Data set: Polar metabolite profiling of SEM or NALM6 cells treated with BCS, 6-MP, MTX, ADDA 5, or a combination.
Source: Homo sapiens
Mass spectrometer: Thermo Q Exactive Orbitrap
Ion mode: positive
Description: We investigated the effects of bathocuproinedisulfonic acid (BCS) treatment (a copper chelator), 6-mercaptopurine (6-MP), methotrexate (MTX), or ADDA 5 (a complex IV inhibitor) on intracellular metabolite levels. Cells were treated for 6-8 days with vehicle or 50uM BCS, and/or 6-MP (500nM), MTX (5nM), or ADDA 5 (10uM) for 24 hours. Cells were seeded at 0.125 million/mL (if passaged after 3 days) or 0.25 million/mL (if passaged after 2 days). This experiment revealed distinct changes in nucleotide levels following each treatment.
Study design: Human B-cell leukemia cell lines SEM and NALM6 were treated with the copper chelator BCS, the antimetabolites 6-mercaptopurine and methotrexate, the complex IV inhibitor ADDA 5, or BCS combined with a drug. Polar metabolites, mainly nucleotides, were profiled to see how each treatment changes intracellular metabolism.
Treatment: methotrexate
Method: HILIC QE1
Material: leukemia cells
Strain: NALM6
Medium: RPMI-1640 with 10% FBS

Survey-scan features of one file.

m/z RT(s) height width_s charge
74.096 16 1.6e7 10 -
98.071 20 6.5e6 9 1
99.079 20 2.3e6 6 -
124.081 20 9.5e5 6 -
125.084 22 1.4e6 9 -
74.096 23 1.0e7 9 -
74.096 28 1.6e7 10 -
124.081 31 1.5e6 9 -
102.127 34 3.9e6 6 -
74.096 38 9.0e6 16 -
102.128 38 3.1e6 18 -
83.060 38 1.4e6 43 -
124.090 43 1.4e6 19 1
99.079 46 3.1e6 10 -
100.063 46 2.3e6 12 1
85.039 46 1.8e6 18 -
153.077 47 1.6e6 22 -
124.087 49 3.6e8 22 1
98.071 49 1.1e7 22 -
125.084 49 3.9e6 22 -
123.079 49 1.3e6 10 -
179.092 49 1.2e6 22 -
111.066 49 1.2e6 22 -
74.096 52 1.0e7 17 -
118.086 53 1.9e6 13 -
99.079 56 2.0e6 8 -
85.039 56 1.3e6 33 -
102.127 57 3.4e6 17 -
111.091 59 3.0e6 6 1
118.086 59 2.0e6 8 -
100.063 64 2.7e6 12 1
99.079 64 2.3e6 29 -
74.096 70 7.4e6 53 -
124.083 70 1.6e6 15 -
102.127 72 2.7e6 13 -
100.063 73 2.4e6 10 -
125.090 75 1.8e7 30 -
125.084 75 2.8e6 28 -
124.092 85 1.8e6 13 -
123.079 85 1.6e6 6 -
124.082 86 2.5e6 11 -
118.086 86 2.4e6 24 -
101.071 86 1.5e6 56 1
83.060 90 1.7e6 34 -
102.127 98 2.6e6 55 -
83.060 98 1.6e6 16 1
124.087 103 3.6e8 48 1
125.084 103 3.4e6 13 -
81.045 103 1.0e6 56 -
124.083 104 2.6e6 15 -
123.079 104 2.1e6 10 -
140.082 104 1.3e6 57 -
85.076 104 9.4e5 16 -
118.086 106 2.9e6 54 -
270.102 106 1.5e6 29 -
98.071 107 1.5e7 47 -
904.589 107 6.1e6 14 -
791.561 107 1.9e6 14 -
838.558 107 1.7e6 13 1
836.543 107 1.6e6 11 1
812.543 107 1.5e6 13 1
339.289 107 9.7e5 13 1
814.559 111 1.7e6 14 1
902.574 111 1.6e6 13 1
790.559 112 4.4e6 14 -
905.592 112 3.2e6 14 1
627.534 112 2.6e6 14 1
762.528 112 1.9e6 14 -
654.330 112 1.7e6 13 1
788.544 112 1.5e6 14 -
887.562 112 1.5e6 13 1
902.392 112 1.4e6 11 1
792.553 112 1.4e6 13 1
748.526 112 1.3e6 14 1
695.357 112 1.1e6 11 1
880.588 112 1.1e6 16 1
577.518 112 1.0e6 16 -
796.618 114 5.1e6 13 1
856.583 114 3.4e6 13 1
854.568 114 2.8e6 14 1
858.598 114 2.6e6 13 1
84.507 114 2.1e6 10 -
674.286 114 2.0e6 9 1
750.541 114 1.8e6 16 1
663.452 114 1.1e6 14 1
882.601 114 9.8e5 14 1
680.479 114 9.7e5 17 1
760.583 115 1.1e8 14 1
732.552 115 5.5e7 13 1
786.599 115 5.5e7 14 1
758.568 115 3.5e7 14 1
810.598 115 2.7e7 14 1
782.568 115 2.7e7 14 1
808.583 115 2.4e7 14 1
788.613 115 2.2e7 14 1
784.583 115 2.2e7 14 1
746.604 115 1.2e7 14 1
442.036 115 1.2e7 9 1
768.588 115 9.8e6 13 1
768.551 115 8.7e6 16 1
806.568 115 7.9e6 13 1
832.583 115 7.6e6 13 1
746.567 115 7.1e6 14 1
794.603 115 6.7e6 14 1
474.008 115 6.6e6 9 1
730.537 115 6.1e6 13 1
834.598 115 6.0e6 13 1
744.588 115 5.1e6 14 1
780.552 115 5.0e6 13 1
720.587 115 4.8e6 13 1
766.572 115 4.7e6 14 1
830.568 115 4.6e6 14 1
756.552 115 4.5e6 14 1
84.509 115 4.1e6 11 -
772.582 115 3.9e6 14 1
724.526 115 3.7e6 14 1
836.613 115 3.5e6 13 1
446.992 115 3.3e6 9 1
716.557 115 3.2e6 14 1
766.536 115 3.2e6 13 1
792.588 115 2.9e6 14 1
744.552 115 2.7e6 16 1
752.557 115 2.6e6 16 1
84.507 115 2.4e6 13 -
772.619 115 2.4e6 14 1
384.771 115 2.3e6 13 2
184.073 115 2.2e6 16 -
81.394 115 2.2e6 13 -
870.994 115 2.0e6 9 1
87.399 115 2.0e6 14 -
718.537 115 1.9e6 14 1
84.620 115 1.8e6 11 -
466.175 115 1.4e6 11 -
820.618 115 1.4e6 13 1
774.634 115 1.3e6 14 1
84.285 115 1.3e6 13 -
81.393 115 1.2e6 14 -
87.398 115 1.1e6 13 -
692.557 115 1.1e6 14 1
754.535 115 1.1e6 19 1
84.619 115 1.1e6 13 -
804.552 115 1.0e6 14 1
462.966 115 1.0e6 9 -
342.190 115 1.0e6 8 -
538.519 115 9.8e5 16 1
86.951 115 9.6e5 13 -
406.999 115 9.4e5 6 -
676.301 115 9.4e5 9 1
703.573 117 2.1e7 11 1
311.184 117 1.4e7 9 1
718.573 117 1.2e7 14 1
706.537 117 5.0e6 13 1
239.127 117 3.8e6 9 1
701.557 117 3.8e6 13 1
774.598 117 3.0e6 14 1
470.068 117 1.8e6 10 -
356.242 117 1.8e6 9 -
460.203 117 1.6e6 32 1
704.523 117 1.5e6 14 1
796.582 117 1.4e6 14 1
740.521 117 1.4e6 14 -
392.253 117 1.3e6 9 1
813.680 117 1.3e6 14 1
794.566 117 1.2e6 13 1
399.250 117 1.2e6 13 -
530.287 117 1.2e6 11 1
742.572 117 1.1e6 11 1
312.325 117 1.1e6 13 -
237.111 117 1.1e6 9 -
720.550 117 1.0e6 14 1
209.117 117 9.6e5 9 -
393.285 118 4.6e7 11 1
376.259 118 2.7e7 11 1
449.348 118 2.1e7 11 1
434.312 118 1.1e7 11 1
421.316 118 8.4e6 10 1
352.159 118 3.4e6 10 1
275.112 118 1.1e6 8 -
675.542 118 1.1e6 13 1
171.138 120 2.7e6 13 -
502.292 120 1.8e6 11 1
327.007 120 1.6e6 10 -
329.004 120 1.5e6 10 -
335.105 122 1.2e7 8 1
160.042 122 1.1e7 8 1
149.059 122 1.0e7 11 1
176.070 122 5.7e6 10 1
264.078 122 4.5e6 10 1
330.053 122 3.4e6 11 1
370.046 122 3.4e6 8 -
393.158 122 2.1e6 10 -
149.023 122 2.0e6 17 -
315.122 122 2.0e6 13 -
332.148 122 1.6e6 10 -
360.180 122 1.3e6 11 -
293.195 122 1.2e6 10 -
118.065 122 1.2e6 14 -
332.069 122 1.0e6 8 -
401.108 122 1.0e6 8 -
114.037 122 9.7e5 10 -
